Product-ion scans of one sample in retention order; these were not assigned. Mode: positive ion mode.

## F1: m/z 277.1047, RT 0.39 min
- small peaks (≤ 8 %): 98.979	104.991	142.162	157.018	167.073	169.095	173.121	185.202	196.047	210.122	216.990	217.078	221.114	224.130	235.022	235.186	242.145	258.960	259.148
- mid-size peaks (8–33 %): 112.894	195.036
- big peaks (> 33 %): 277.101

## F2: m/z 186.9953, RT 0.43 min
- small peaks (≤ 8 %): 55.061	67.056	74.099	81.071	95.085	103.057	109.066	109.099	123.083	123.117	127.085	127.958	137.058	141.089	141.125	145.096	151.112	155.072	169.087
- mid-size peaks (8–33 %): 169.121
- big peaks (> 33 %): 104.992	186.995

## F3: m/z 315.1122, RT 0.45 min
- small peaks (≤ 8 %): 91.055	101.060	119.089	227.121	233.054	233.073	233.102	237.156	280.113	280.153	280.193	280.243	287.139	297.217	298.168	298.211	298.235	298.247
- mid-size peaks (8–33 %): 88.112	265.176	279.230
- big peaks (> 33 %): 59.063

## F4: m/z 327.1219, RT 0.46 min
- mid-size peaks (8–33 %): 153.074	189.125	223.149	251.047	309.214	310.221
- big peaks (> 33 %): 59.064	88.113	98.985	152.064	174.992	197.062	215.024	233.038	250.995	253.087	267.161	291.181	309.171	309.242	310.175	310.233

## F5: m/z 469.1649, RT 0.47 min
- small peaks (≤ 8 %): 83.060	133.086	175.017	176.016	191.151	279.165	283.172	284.177	332.134	377.080	378.102	388.200	395.093	396.099	409.182	410.169	434.161	452.363	452.380
- mid-size peaks (8–33 %): 409.158
- big peaks (> 33 %): 452.165	469.167

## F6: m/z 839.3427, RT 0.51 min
- small peaks (≤ 8 %): 409.162
- mid-size peaks (8–33 %): 839.344
- big peaks (> 33 %): 425.137	453.169

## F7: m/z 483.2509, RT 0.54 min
- small peaks (≤ 8 %): 97.075	107.087	135.080	281.142	397.204	423.235
- mid-size peaks (8–33 %): 69.046	119.085	415.211
- big peaks (> 33 %): 483.251

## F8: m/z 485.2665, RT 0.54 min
- small peaks (≤ 8 %): 58.066	69.047	98.973	99.055	99.090	102.090	119.083	135.077	219.033	283.183	320.150	365.096	417.235	425.133	427.248	450.351	468.231	468.363
- mid-size peaks (8–33 %): 71.062
- big peaks (> 33 %): 485.262

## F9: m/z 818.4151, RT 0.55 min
- small peaks (≤ 8 %): 105.070	135.079	267.123	281.138	295.117	397.200
- mid-size peaks (8–33 %): 119.085	387.181	404.207	818.413
- big peaks (> 33 %): 415.212	432.238

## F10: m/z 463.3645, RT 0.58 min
- small peaks (≤ 8 %): 119.084	376.259	417.204	418.229	445.303	446.282	446.320	447.167
- mid-size peaks (8–33 %): 88.112
- big peaks (> 33 %): 463.365

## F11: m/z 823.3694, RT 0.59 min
- mid-size peaks (8–33 %): 409.163
- big peaks (> 33 %): 437.196	823.371

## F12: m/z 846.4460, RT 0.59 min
- small peaks (≤ 8 %): 135.081	147.066	295.119	397.203	413.894	430.864
- mid-size peaks (8–33 %): 119.086	281.140	846.446
- big peaks (> 33 %): 415.212	432.239

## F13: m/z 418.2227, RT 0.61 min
- small peaks (≤ 8 %): 88.113	107.083	116.054	117.068	122.094	133.065	135.079	136.086	137.085	283.145	284.152	297.139	298.127	369.215	383.235	383.264	401.199	401.290
- mid-size peaks (8–33 %): 121.091
- big peaks (> 33 %): 119.085	120.088	418.220

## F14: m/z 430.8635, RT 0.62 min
- small peaks (≤ 8 %): 69.035	105.070	107.084	119.084	120.089	129.054	135.081	147.063	151.076	280.118	396.202	413.197
- mid-size peaks (8–33 %): 279.123	414.202	415.210
- big peaks (> 33 %): 133.064	297.132

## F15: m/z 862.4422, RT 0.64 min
- small peaks (≤ 8 %): 119.086	133.066	135.080	279.119	281.138	295.118	397.202	413.203	437.210	446.251	447.271
- mid-size peaks (8–33 %): 297.134	431.207	448.232
- big peaks (> 33 %): 415.212	432.239	862.444

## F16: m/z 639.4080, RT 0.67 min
- small peaks (≤ 8 %): 100.113	119.086	135.081	224.169	224.182	225.140	225.162	281.153	437.188	439.191	493.149	524.470	579.134	621.329
- mid-size peaks (8–33 %): 415.214	535.172
- big peaks (> 33 %): 225.196	639.406

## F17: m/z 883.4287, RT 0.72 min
- small peaks (≤ 8 %): 453.181	823.378
- big peaks (> 33 %): 437.195	469.222	883.425

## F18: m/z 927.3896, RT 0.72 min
- small peaks (≤ 8 %): 379.104
- mid-size peaks (8–33 %): 453.161
- big peaks (> 33 %): 513.182	867.367	927.388

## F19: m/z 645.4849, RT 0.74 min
- big peaks (> 33 %): 230.248	231.252

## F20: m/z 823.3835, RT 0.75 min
- mid-size peaks (8–33 %): 409.175
- big peaks (> 33 %): 437.194	823.382

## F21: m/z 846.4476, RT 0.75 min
- small peaks (≤ 8 %): 135.081	295.119	397.202	413.893
- mid-size peaks (8–33 %): 119.086	281.139	432.239	846.445
- big peaks (> 33 %): 415.212

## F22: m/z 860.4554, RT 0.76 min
- small peaks (≤ 8 %): 133.101	135.081	149.098	281.137	295.123	295.156	397.199	411.180	437.202	444.832	446.316	473.262	726.298	726.330
- mid-size peaks (8–33 %): 119.086	432.241	445.248	474.270
- big peaks (> 33 %): 415.213	429.228	446.256

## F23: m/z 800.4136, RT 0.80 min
- small peaks (≤ 8 %): 135.081	281.139	295.118	397.202
- mid-size peaks (8–33 %): 119.086	313.121	386.211	432.241
- big peaks (> 33 %): 369.183	415.213	800.417

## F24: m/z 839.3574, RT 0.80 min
- small peaks (≤ 8 %): 408.157	415.217	416.219	422.229	423.230	424.170	424.222	425.220	425.240	425.292	432.242	451.217	452.224	454.177	455.174	653.572	779.441
- mid-size peaks (8–33 %): 437.196	654.552
- big peaks (> 33 %): 425.150	453.169	839.362

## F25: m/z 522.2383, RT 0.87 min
- small peaks (≤ 8 %): 119.050	147.115	149.023	205.088	260.997	279.155	385.172	460.181	466.183
- mid-size peaks (8–33 %): 337.024	437.194	505.220	522.244
- big peaks (> 33 %): 393.088	449.148

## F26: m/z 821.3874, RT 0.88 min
- small peaks (≤ 8 %): 453.172	479.242
- big peaks (> 33 %): 407.183	437.195	821.389

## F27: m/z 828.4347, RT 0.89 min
- small peaks (≤ 8 %): 135.079	159.116	207.100	217.121	247.133	261.114	281.137	413.234	414.313	421.220	437.196	438.204	460.276	474.143	529.223
- mid-size peaks (8–33 %): 119.086	263.128	415.211	432.240
- big peaks (> 33 %): 397.201	414.228	828.445

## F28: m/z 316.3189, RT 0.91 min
- small peaks (≤ 8 %): 69.072	83.087	95.086	97.102	102.092	109.101	120.102	121.102	147.117	221.190	235.243	245.227	249.185	253.250	263.239	267.196	272.294	281.209	299.224
- mid-size peaks (8–33 %): 299.259
- big peaks (> 33 %): 281.249	316.322

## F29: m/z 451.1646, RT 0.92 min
- small peaks (≤ 8 %): 117.010	119.084	120.088	147.022	165.031	175.015	181.027	227.049	231.077	275.070	313.126	321.034	339.043	391.158	391.214	434.183
- mid-size peaks (8–33 %): 331.131	377.093	387.194	395.104	433.155
- big peaks (> 33 %): 451.167

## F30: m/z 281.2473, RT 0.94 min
- small peaks (≤ 8 %): 105.070	109.101	121.029	121.100	122.031	123.035	131.069	149.129	151.072	205.082	206.088	207.177	245.221	253.249	263.231
- mid-size peaks (8–33 %): 135.078	207.091	281.249
- big peaks (> 33 %): 133.064	149.024	150.026	151.028

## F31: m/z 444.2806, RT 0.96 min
- small peaks (≤ 8 %): 147.118	157.110	175.067	235.161	251.123	293.138	343.123	343.142	384.257	391.318	399.198	399.211	427.300	427.393
- mid-size peaks (8–33 %): 59.062	102.126	185.118	409.336	426.383	427.371
- big peaks (> 33 %): 119.085	427.210

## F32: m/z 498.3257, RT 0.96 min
- small peaks (≤ 8 %): 101.109	195.123	239.142	372.975	394.230	437.203	438.205	438.220	445.309	463.359
- mid-size peaks (8–33 %): 102.128	274.279	283.175	369.049	378.229	425.110	438.194	438.256	463.385	481.169	481.385
- big peaks (> 33 %): 498.318

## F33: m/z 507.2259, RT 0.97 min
- small peaks (≤ 8 %): 111.091	165.033	175.011	223.106	227.053	275.058	339.034	365.112	377.081	377.104	387.194	387.219	433.143	433.163	447.164	490.228	490.250
- mid-size peaks (8–33 %): 331.137	395.104	507.232
- big peaks (> 33 %): 451.166

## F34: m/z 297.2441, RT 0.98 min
- small peaks (≤ 8 %): 81.072	83.089	121.030	122.034	135.119	147.111	154.932	177.167	183.136	196.102	196.152	205.083	233.229	237.181	255.143	261.230	279.170
- mid-size peaks (8–33 %): 206.091	279.230
- big peaks (> 33 %): 149.023	150.026	280.164

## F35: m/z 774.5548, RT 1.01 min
- small peaks (≤ 8 %): 256.261
- mid-size peaks (8–33 %): 274.275	774.551
- big peaks (> 33 %): 318.300

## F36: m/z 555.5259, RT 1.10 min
- small peaks (≤ 8 %): 59.063	195.044	256.264	274.277	275.277	276.283	281.268	425.110	426.120	481.179	482.181
- mid-size peaks (8–33 %): 282.260	495.173
- big peaks (> 33 %): 555.529

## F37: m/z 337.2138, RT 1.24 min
- small peaks (≤ 8 %): 133.065	157.097	159.116	187.109	216.944	236.144	254.152	301.243	319.227	320.204	320.299
- mid-size peaks (8–33 %): 279.098
- big peaks (> 33 %): 59.063	337.213

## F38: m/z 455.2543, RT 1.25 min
- small peaks (≤ 8 %): 101.110	104.111	119.085	133.066	185.071	187.096	228.208	279.120	283.178	284.174	337.201	384.334	395.092	395.166	411.175	414.267	420.351	437.321	438.331	438.352
- mid-size peaks (8–33 %): 59.063
- big peaks (> 33 %): 455.254

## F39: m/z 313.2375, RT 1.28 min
- small peaks (≤ 8 %): 65.041	121.030	151.109	161.131	183.103	212.128	221.181	239.070	253.218	268.265	281.203	295.261	296.207
- mid-size peaks (8–33 %): 205.085	313.234
- big peaks (> 33 %): 91.055	149.022

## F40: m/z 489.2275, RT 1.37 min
- small peaks (≤ 8 %): 105.072	119.084	120.088	133.064	135.078	250.129	282.140	388.200	392.346	392.385	409.366	415.216	429.191	429.240	431.140	431.172	454.357	487.677
- mid-size peaks (8–33 %): 59.062	416.218	472.284
- big peaks (> 33 %): 489.228

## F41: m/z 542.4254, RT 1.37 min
- small peaks (≤ 8 %): 85.101	88.114	89.062	133.087	177.111	199.197	221.142	230.245	243.235	327.202	371.264	481.193	483.309	501.168	501.195	507.358	507.422	525.378
- mid-size peaks (8–33 %): 371.229	483.255	525.403
- big peaks (> 33 %): 542.426

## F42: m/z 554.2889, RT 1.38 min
- small peaks (≤ 8 %): 119.085	131.084	133.096	164.017	173.140	184.072	279.156	293.233	354.279	422.268	536.332
- mid-size peaks (8–33 %): 496.339
- big peaks (> 33 %): 413.268	554.290

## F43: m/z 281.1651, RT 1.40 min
- small peaks (≤ 8 %): 57.074	84.080	93.034	95.043	107.086	121.029	122.032	123.035	160.997	197.112	197.132	198.123	205.083	206.087	206.098	239.145	263.231
- mid-size peaks (8–33 %): 207.090	281.166
- big peaks (> 33 %): 149.023	150.027	151.029

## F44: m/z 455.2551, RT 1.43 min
- small peaks (≤ 8 %): 59.075	119.084	253.190	283.248	284.187	313.283	379.296	379.311	395.103	395.233	395.258	397.219	414.282	420.241	437.318
- mid-size peaks (8–33 %): 59.062	283.174	314.278	438.350
- big peaks (> 33 %): 397.309	414.339	455.257

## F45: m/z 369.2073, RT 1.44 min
- small peaks (≤ 8 %): 59.066	81.071	107.088	135.079	157.099	159.116	197.080	295.222	301.150	310.224	334.294	351.216	351.338
- mid-size peaks (8–33 %): 133.064	202.136	267.167	287.136	327.079	328.188
- big peaks (> 33 %): 119.086	268.166	369.207

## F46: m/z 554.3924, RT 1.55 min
- small peaks (≤ 8 %): 104.108	313.275	413.307	478.331
- mid-size peaks (8–33 %): 184.073	554.398
- big peaks (> 33 %): 496.340

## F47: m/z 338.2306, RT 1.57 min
- small peaks (≤ 8 %): 88.113	111.118	149.021	149.036	172.902	189.128	189.162	246.188	263.174	278.247	296.198	297.136	303.240	320.195	320.239	320.275	321.195
- mid-size peaks (8–33 %): 60.066	60.083	279.156	321.242
- big peaks (> 33 %): 59.063

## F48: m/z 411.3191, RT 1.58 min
- small peaks (≤ 8 %): 69.045	91.056	119.083	139.076	145.100	149.096	183.119	209.125	215.104	239.142	273.188	315.238	347.298	351.193	352.229
- mid-size peaks (8–33 %): 351.222	379.282	393.289	393.340
- big peaks (> 33 %): 59.063	293.181	411.323

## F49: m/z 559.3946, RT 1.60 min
- small peaks (≤ 8 %): 89.062	133.087	134.092	179.121	281.115	281.152	281.300	299.205	372.227	372.240	374.233	374.249	412.309	518.330	525.908	542.203	542.431
- mid-size peaks (8–33 %): 59.063	373.233	457.157	499.208
- big peaks (> 33 %): 559.402

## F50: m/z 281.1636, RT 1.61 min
- small peaks (≤ 8 %): 84.079	95.036	121.028	122.032	123.033	135.083	198.090	198.116	203.049	205.087	206.086	245.231	263.194	263.226
- mid-size peaks (8–33 %): 207.093	281.165
- big peaks (> 33 %): 149.022	150.026	151.028

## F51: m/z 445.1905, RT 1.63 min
- small peaks (≤ 8 %): 59.062	109.100	133.100	147.120	149.133	159.081	191.104	205.036	205.195	213.163	217.117	271.205	279.113	319.222	333.064	335.177	410.339	428.345
- mid-size peaks (8–33 %): 223.050	389.127
- big peaks (> 33 %): 301.215	445.193

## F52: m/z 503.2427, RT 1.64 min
- small peaks (≤ 8 %): 104.105	105.072	119.089	120.967	314.280	320.284	340.284	362.277	373.193	383.184	400.255	415.213	443.277	459.245	486.269	486.287	486.311	486.347
- mid-size peaks (8–33 %): 444.285	460.244
- big peaks (> 33 %): 59.063	503.249

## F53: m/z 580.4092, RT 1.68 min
- small peaks (≤ 8 %): 104.106	119.087	133.067	263.127	302.312	397.201	411.177	477.220	497.090	504.348	520.222	539.139	550.163	563.301
- mid-size peaks (8–33 %): 149.096	184.073	301.142	302.145	531.274
- big peaks (> 33 %): 522.355

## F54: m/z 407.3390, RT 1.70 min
- mid-size peaks (8–33 %): 57.075	59.064	71.090	84.080	89.056	95.094	129.133	133.096	165.019	167.032	239.158	324.180	340.290	347.316	372.289
- big peaks (> 33 %): 87.053	129.101	149.024	239.147	301.143	347.184	389.294

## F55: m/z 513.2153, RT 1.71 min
- small peaks (≤ 8 %): 89.058	133.086	134.088	177.110	187.012	393.182	409.157	453.176
- mid-size peaks (8–33 %): 250.984	327.201	328.205	496.393
- big peaks (> 33 %): 457.153	513.214

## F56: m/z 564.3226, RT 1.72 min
- small peaks (≤ 8 %): 119.090	133.068	183.047	184.072	229.003	279.109	279.126	286.311	379.104	413.199	435.181	460.171	477.226	491.248	504.162	529.235	529.383	547.316	547.348
- mid-size peaks (8–33 %): 88.113	547.274
- big peaks (> 33 %): 564.319

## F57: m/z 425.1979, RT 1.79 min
- small peaks (≤ 8 %): 90.063	134.089	149.022	150.030	151.094	155.012	177.113	178.119	195.118	195.127	383.203	393.278	393.302	407.020	408.273
- mid-size peaks (8–33 %): 89.060	133.085	407.343
- big peaks (> 33 %): 239.149	240.152	408.343	425.201

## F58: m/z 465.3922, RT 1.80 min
- small peaks (≤ 8 %): 59.062	165.046	197.075	213.051	236.152	281.109	301.142	304.229	344.199	383.195	405.212	433.311
- mid-size peaks (8–33 %): 119.088	220.123	223.149	225.068	237.165	259.013	313.137	343.197
- big peaks (> 33 %): 235.148	331.144

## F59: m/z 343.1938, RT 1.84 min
- small peaks (≤ 8 %): 59.062	105.033	110.976	111.981	153.019	163.075	165.023	175.046	193.046	245.080	261.108	283.266	301.142	308.255	308.291	325.155	325.188	326.296	326.309
- mid-size peaks (8–33 %): 284.268	302.146
- big peaks (> 33 %): 343.196

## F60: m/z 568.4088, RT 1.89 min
- small peaks (≤ 8 %): 104.108	492.346
- mid-size peaks (8–33 %): 184.073	568.411
- big peaks (> 33 %): 510.356

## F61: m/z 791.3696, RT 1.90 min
- small peaks (≤ 8 %): 301.141	455.722
- mid-size peaks (8–33 %): 606.563
- big peaks (> 33 %): 457.151	513.217	791.370

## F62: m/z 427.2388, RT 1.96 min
- small peaks (≤ 8 %): 59.064	105.030	112.991	123.116	277.197	307.201	311.196	334.081	344.981	369.222	383.176	383.193	392.277	395.291	409.284	409.316	409.346	410.354	410.401
- mid-size peaks (8–33 %): 367.215
- big peaks (> 33 %): 293.179	427.240

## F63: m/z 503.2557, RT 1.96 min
- small peaks (≤ 8 %): 59.063	83.052	156.090	171.119	175.014	221.084	229.003	257.056	283.107	369.179	369.188	391.139	435.182	443.168	460.265	486.294
- mid-size peaks (8–33 %): 227.044	239.106	313.120	447.220
- big peaks (> 33 %): 447.197	503.258

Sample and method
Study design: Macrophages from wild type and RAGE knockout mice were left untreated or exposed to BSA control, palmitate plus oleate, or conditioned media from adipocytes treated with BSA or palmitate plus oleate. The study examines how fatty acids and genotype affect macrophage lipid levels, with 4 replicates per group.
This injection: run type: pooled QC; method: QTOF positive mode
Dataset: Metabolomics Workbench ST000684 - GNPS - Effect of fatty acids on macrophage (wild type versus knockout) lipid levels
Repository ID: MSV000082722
